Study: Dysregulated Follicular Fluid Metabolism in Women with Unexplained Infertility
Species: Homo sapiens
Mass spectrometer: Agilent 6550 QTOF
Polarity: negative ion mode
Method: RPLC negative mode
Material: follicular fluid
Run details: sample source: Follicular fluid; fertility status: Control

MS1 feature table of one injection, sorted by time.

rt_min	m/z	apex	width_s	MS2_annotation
1.04	144.8675	5.2e4	7
1.04	146.8647	5.2e4	7
1.04	131.8877	1.3e4	7
1.10	268.7987	1.6e5	14
1.10	270.7955	9.7e4	10
1.10	266.8014	9.5e4	10
1.10	558.5906	4.6e4	16
1.10	326.7564	4.5e4	16
1.10	150.8846	4.4e4	20
1.10	502.6293	4.1e4	16
1.10	152.8814	4.0e4	13
1.10	328.7540	3.6e4	16
1.10	444.6702	3.4e4	16
1.10	210.8399	3.2e4	10
1.10	442.6733	3.1e4	16
1.10	504.6263	3.1e4	16
1.10	500.6319	2.9e4	16
1.10	272.7926	2.9e4	10
1.10	215.0298	2.8e4	24
1.10	208.8430	2.3e4	10
1.10	446.6672	2.2e4	16
1.10	384.7146	1.7e4	16
1.10	330.7511	1.6e4	16
1.10	386.7120	1.5e4	16
1.10	212.8371	1.5e4	10
1.10	506.6239	1.3e4	16
1.10	736.4594	1.1e4	21
1.10	388.7092	8.9e3	21
1.10	738.4571	8.0e3	21
1.10	448.6645	7.5e3	16
1.10	377.0815	6.2e3	16
1.14	102.9552	3.2e4	12
1.14	278.8268	2.7e4	12
1.14	276.8294	2.1e4	16
1.14	217.0273	9.0e3	21
1.14	576.5616	4.4e3	24
1.21	146.9812	7.2e4	12
1.21	145.0598	3.3e4	25
1.21	103.0384	1.6e4	15
1.21	172.9898	5.7e3	22
1.31	167.0189	7.3e4	24
1.31	129.0539	7.2e4	14
1.31	154.0602	1.7e4	18
1.31	237.0888	1.4e4	14
1.31	128.0337	8.1e3	14
1.31	137.0232	5.4e3	14
1.31	295.0469	5.1e3	14
1.31	224.9770	4.3e3	24
1.39	187.0056	7.5e4	21
1.39	191.0170	1.4e4	21
1.39	396.1192	1.2e4	19
1.39	364.0938	9.3e3	19
1.39	422.0526	9.3e3	19
1.39	107.0482	6.5e3	19
1.39	454.0787	5.3e3	19
1.39	153.0174	4.7e3	21
1.39	286.1156	4.1e3	13
1.44	234.8568	9.8e3	21
1.44	130.0849	6.3e3	15
1.44	292.8152	4.7e3	33
1.44	352.7710	4.4e3	28
1.44	294.8122	4.3e3	33
1.50	179.0529	8.1e3	15
1.50	236.8536	6.8e3	22
1.50	255.0843	6.1e3	13
1.50	176.8979	5.8e3	34
1.50	260.8711	4.7e3	15
1.52	263.1005	2.5e4	12	C13H16N2O4 [M-H]-
1.52	164.0690	9.3e3	13
1.52	321.0587	4.1e3	13
1.56	154.9126	6.2e3	24
1.56	134.0592	5.4e3	13
1.56	168.0281	5.0e3	7
1.58	178.0486	4.4e4	14
1.59	236.0062	6.0e3	14
1.71	146.0799	1.5e4	11
1.88	229.0507	4.9e3	45
1.95	148.8614	4.2e3	407
1.96	144.8676	1.4e4	389
1.96	146.8646	1.3e4	391
2.05	242.0775	1.4e5	8
2.05	292.0689	2.7e4	12
2.33	257.8162	5.5e3	45
3.09	206.0830	1.9e4	15
3.16	142.0642	5.8e4	18
3.16	186.0535	1.4e4	18
3.49	255.8191	5.4e3	175
3.63	199.8027	4.3e4	423
3.63	201.7995	9.7e3	426
3.64	219.8428	8.2e3	178
3.66	197.8059	9.3e4	426
3.66	195.8089	7.7e4	423
3.91	193.8128	5.0e3	336
4.20	174.8365	5.1e3	267
4.41	176.0247	5.1e3	18
4.43	239.0894	4.2e3	36
4.68	397.1750	2.4e4	19
4.73	172.8386	5.8e3	258
4.87	221.8410	5.8e3	226
4.97	383.1505	9.2e4	28
4.99	441.1076	4.9e3	30
5.06	395.1595	1.3e4	19
5.12	385.1629	1.4e4	86
5.17	153.8664	4.7e3	251
5.32	351.1231	8.5e3	31
5.37	381.1342	1.1e4	33
5.37	349.1082	8.6e3	31
5.44	421.1385	8.4e3	23
5.52	374.2184	4.4e4	11
5.52	706.4061	9.5e3	11
5.54	320.0384	4.2e3	65
5.57	505.2330	5.5e3	22
5.62	425.1143	9.4e4	43
5.62	483.0697	9.4e3	50
5.62	479.0509	4.8e3	34
5.66	367.1563	2.4e6	41
5.66	757.3017	1.3e4	29
5.66	735.3198	1.2e4	29
5.73	293.1726	6.1e3	28
5.73	477.0523	5.8e3	39
5.73	479.2239	4.9e3	23
5.78	368.1597	4.7e5	44
5.78	347.2195	2.7e4	28	C21H31O4-
5.86	748.4352	5.7e3	22
5.88	742.4074	5.8e4	25
5.88	737.3327	6.6e3	56
5.92	759.3143	6.7e3	57
5.96	410.2194	2.9e5	25
5.96	374.2420	6.1e4	22
5.96	413.2058	2.0e4	36
5.96	420.2470	1.3e4	25
5.96	785.4686	5.7e3	22
6.00	489.2401	1.5e4	22
6.00	487.0753	4.2e3	34
6.05	525.2161	5.9e3	22
6.07	744.4222	6.2e4	34
6.15	487.3025	3.5e4	11
6.15	134.8922	8.9e3	247
6.15	821.5048	5.5e3	11
6.15	618.2807	4.9e3	25
6.15	761.3293	4.2e3	39
6.19	491.2524	8.2e3	26
6.24	345.2042	2.6e4	28
6.25	369.1714	1.1e6	54
6.25	427.1230	5.3e4	80
6.25	365.1855	5.7e3	25
6.25	479.0593	4.3e3	34
6.29	562.2912	5.1e3	24
6.29	739.3480	5.0e3	45
6.33	620.2966	1.6e4	26
6.33	497.2653	7.6e3	62
6.37	487.0830	4.6e3	29
6.43	465.2466	4.8e4	26
6.43	523.2041	4.6e3	27
6.47	390.2363	1.1e4	31
6.53	448.3034	8.2e3	29
6.57	600.3860	1.4e4	13
6.62	164.8341	1.5e4	380
6.63	162.8371	4.4e4	386
6.63	421.1521	2.1e4	31
6.63	415.2120	9.7e3	45
6.63	437.1348	4.5e3	39
6.76	427.2122	5.5e3	59
6.82	385.1984	4.7e3	42
6.88	481.2682	2.4e4	33
6.88	464.2981	1.1e4	25
6.88	499.2844	6.0e3	23
6.94	511.2877	1.9e4	26
6.94	447.1309	1.7e4	44
6.94	509.2709	7.9e3	32
6.94	713.4693	5.8e3	14
6.99	649.3631	6.3e4	20
6.99	707.3204	6.1e3	24
6.99	311.2193	4.2e3	38
7.05	467.2862	6.5e3	24
7.05	583.2537	5.4e3	30
7.10	487.2966	1.3e4	38
7.10	481.1641	4.2e3	56
7.16	643.2403	1.4e5	35
7.16	486.2992	1.3e4	21
7.16	479.2525	8.0e3	71
7.27	313.2347	4.4e3	41
7.32	443.2551	2.1e4	28
7.32	495.2898	9.3e3	34
7.32	407.2765	6.5e3	31
7.36	397.2013	8.1e4	64
7.46	483.2856	1.9e5	31
7.46	546.2926	1.1e4	34
7.46	337.2350	1.1e4	31
7.46	496.2980	7.1e3	35
7.46	613.3544	4.4e3	26
7.52	395.1875	1.9e5	50
7.52	448.3043	1.3e5	29
7.52	506.2615	1.1e4	29
7.52	453.1447	7.0e3	46
7.52	415.2811	5.3e3	34
7.56	624.3345	1.0e4	29
7.61	399.2161	3.9e4	48
7.61	498.2846	5.3e3	34
7.67	361.2352	7.9e3	32
7.71	128.8902	5.2e3	299
7.74	627.3694	7.0e3	33
7.74	309.2036	5.1e3	43
7.74	315.2493	4.4e3	33
7.79	160.8400	4.6e4	385
7.79	528.2604	1.1e4	28
7.79	445.2888	5.0e3	30
7.86	443.2753	2.4e4	33
7.93	449.2514	1.5e4	31
7.93	447.3061	6.4e3	42
8.00	293.2093	2.6e4	34
8.00	284.2205	1.3e4	29
8.00	427.2548	1.2e4	34
8.00	391.2806	5.8e3	31
8.00	363.2499	4.8e3	34
8.07	323.1033	1.1e4	42
8.07	429.2959	1.0e4	50
8.07	511.2690	5.3e3	49
8.07	333.2136	4.7e3	26
8.17	265.1461	5.8e5	42
8.17	502.2683	1.1e5	30
8.17	512.2904	6.9e3	30
8.17	611.3735	5.3e3	34
8.17	560.2251	5.2e3	34
8.17	625.3531	4.2e3	34
8.17	732.4440	4.1e3	26
8.23	333.1133	1.3e4	43
8.23	383.2550	1.1e4	33
8.23	269.2094	4.8e3	47
8.31	546.2924	1.0e4	31
8.37	528.2856	1.9e5	16
8.37	478.2909	1.2e5	27
8.37	297.1503	5.1e4	33
8.37	538.3106	1.2e4	27
8.37	552.2837	1.2e4	16
8.37	295.2250	1.1e4	37
8.37	576.2815	7.3e3	25
8.37	586.2405	6.6e3	25
8.37	496.2970	5.5e3	25
8.37	343.2249	4.8e3	45
8.44	431.3140	1.1e5	31
8.44	516.2829	3.1e4	28
8.44	467.2896	3.0e4	31
8.44	466.2893	2.4e4	26
8.44	309.1707	1.2e4	35
8.44	784.4752	8.0e3	22
8.44	395.2554	7.8e3	35
8.44	331.2230	6.7e3	28
8.44	534.2333	5.8e3	16
8.44	325.2164	4.9e3	21
8.49	476.2758	1.2e5	31	LPE 18:2, C23H44NO7P [M-H]-
8.49	397.2713	3.2e4	31
8.49	612.2567	2.2e4	22
8.49	465.2741	8.8e3	45
8.49	441.2580	7.8e3	34
8.49	636.2555	6.5e3	23
8.49	886.4862	5.0e3	26
8.58	554.3005	1.2e6	29
8.58	500.2757	6.5e4	29
8.58	995.6068	1.8e4	25
8.58	453.3185	5.9e3	66
8.62	504.3081	6.9e5	29	C25H47NO7P-
8.62	578.3005	3.8e5	25
8.62	564.3288	1.4e5	30
8.62	524.2756	2.7e4	34
8.62	439.2460	1.7e4	37
8.62	971.6072	1.6e4	25
8.62	303.2308	8.5e3	63
8.62	353.1968	6.3e3	32
8.62	407.2771	6.1e3	55
8.62	493.2612	4.4e3	44
8.62	510.2503	4.2e3	66
8.69	602.2998	5.5e4	33
8.69	588.3279	4.0e4	33
8.69	552.3064	2.4e4	33
8.69	319.2252	5.4e3	37
8.75	452.2759	7.9e4	63	LPE 16:0, C21H44NO7P [M-H]-
8.75	321.2400	4.1e4	30
8.75	612.3276	7.5e3	38
8.75	357.2172	4.5e3	33
8.79	271.2262	1.3e5	28	C16H31O3-
8.79	297.2414	3.5e4	33
8.79	947.6080	1.2e4	28
8.79	495.2755	7.9e3	44
8.85	595.2875	7.8e4	33	LPI 18:2, C27H49O12P [M-H]-
8.85	311.1670	7.1e4	52
8.85	806.4988	1.1e4	37
8.93	255.2313	7.0e4	47
8.98	530.3015	2.8e6	44
8.98	480.3089	2.1e6	44
8.98	540.3305	4.9e5	41
8.98	619.2880	1.6e5	37	LPI 20:4, C29H49O12P [M-H]-
8.98	365.2676	2.5e4	27
8.98	436.2825	1.8e4	31
8.98	973.6223	7.9e3	37
8.98	526.2912	5.5e3	48
8.98	386.2357	4.7e3	33
9.05	347.2581	1.9e5	27
9.05	323.2576	6.4e4	27
9.05	581.3163	2.0e4	29
9.05	383.2342	1.7e4	27
9.05	483.3108	1.1e4	29
9.05	590.3428	1.1e4	36
9.05	643.2834	8.9e3	36
9.05	359.2330	8.6e3	27
9.12	279.2310	3.2e4	63
9.12	497.2924	1.4e4	34
9.12	862.4887	5.5e3	56
9.17	566.3451	6.8e4	33
9.17	621.2999	2.3e4	45
9.17	293.1774	1.7e4	69
9.17	820.5146	1.2e4	29
9.17	462.2991	8.9e3	26
9.17	415.3191	8.9e3	25
9.17	583.3207	8.3e3	23
9.17	605.3146	4.6e3	26
9.24	556.3167	5.4e5	36
9.24	506.3248	3.0e5	33
9.24	435.3091	1.1e4	53
9.24	524.3317	6.6e3	33
9.31	325.1832	1.4e5	34
9.31	391.2837	6.5e4	25
9.31	464.3151	4.3e4	46
9.31	514.3057	4.1e4	30
9.31	588.2600	2.5e4	59
9.31	597.3020	1.8e4	34
9.31	327.2312	1.2e4	26
9.31	479.3343	1.1e4	71
9.31	975.6395	1.0e4	33
9.31	614.2730	8.2e3	25
9.31	505.3497	7.4e3	37
9.31	409.2940	6.4e3	45
9.31	598.2968	6.4e3	51
9.31	526.3483	6.1e3	34
9.31	335.2334	5.1e3	25
9.31	455.3365	4.5e3	45
9.31	455.3709	4.4e3	41
9.36	544.3199	5.0e4	30
9.36	516.3179	5.0e4	29
9.36	299.2577	4.5e4	29
9.36	466.3304	3.7e4	30
9.36	494.3240	2.7e4	29
9.36	461.3252	1.9e4	41
9.36	606.3279	1.6e4	29
9.36	421.2249	1.1e4	45
9.36	433.2348	1.1e4	34
9.36	373.2731	8.4e3	26
9.36	457.2351	6.4e3	38
9.36	337.2036	5.5e3	37
9.36	425.3256	4.4e3	25
9.42	542.3356	4.6e4	53
9.42	582.3280	3.6e4	26
9.42	483.3653	3.0e4	34
9.42	437.3252	2.8e4	41
9.42	492.3452	2.5e4	30
9.42	325.2727	1.8e4	22
9.42	393.2987	1.7e4	34
9.42	457.3507	1.3e4	30
9.42	441.3525	5.8e3	30
9.42	551.3920	5.7e3	52
9.42	592.3588	4.3e3	30
9.42	411.3095	4.2e3	38
9.42	538.2663	4.1e3	26
9.48	281.2470	3.3e4	34
9.48	329.2464	1.0e4	26
9.48	491.2845	6.9e3	34
9.48	447.3113	5.1e3	26
9.48	365.2256	4.7e3	19
9.54	463.3415	7.9e4	41
9.54	479.2828	3.4e4	38
9.54	375.2879	9.3e3	27
9.54	449.3251	7.1e3	26
9.54	848.5452	5.9e3	30
9.54	552.3672	4.9e3	34
9.61	451.3408	1.0e4	45
9.61	426.3006	5.4e3	23
9.61	417.3005	5.2e3	33
9.61	395.3138	5.0e3	30
9.68	558.3326	2.4e6	31
9.68	508.3405	1.2e6	27
9.68	568.3614	2.8e5	27	C26H54NO7P [M+HCOO]-
9.68	616.2900	4.0e4	31
9.68	331.2622	1.3e4	27
9.68	862.5596	8.1e3	27
9.68	487.3382	5.6e3	48
9.68	890.5203	5.0e3	38
9.68	367.2331	4.6e3	31
9.68	987.6823	4.5e3	23
9.68	626.3181	4.3e3	27
9.74	339.1985	8.2e4	41
9.74	489.3567	6.5e4	34
9.74	283.2624	4.6e4	35
9.74	419.3151	2.5e4	27
9.74	439.3418	2.3e4	30
9.74	584.3450	1.9e4	26
9.74	493.2990	6.3e3	27
9.81	465.3561	7.1e4	48
9.81	485.3794	1.4e4	41
9.81	534.3552	9.3e3	19
9.81	453.3555	8.9e3	31
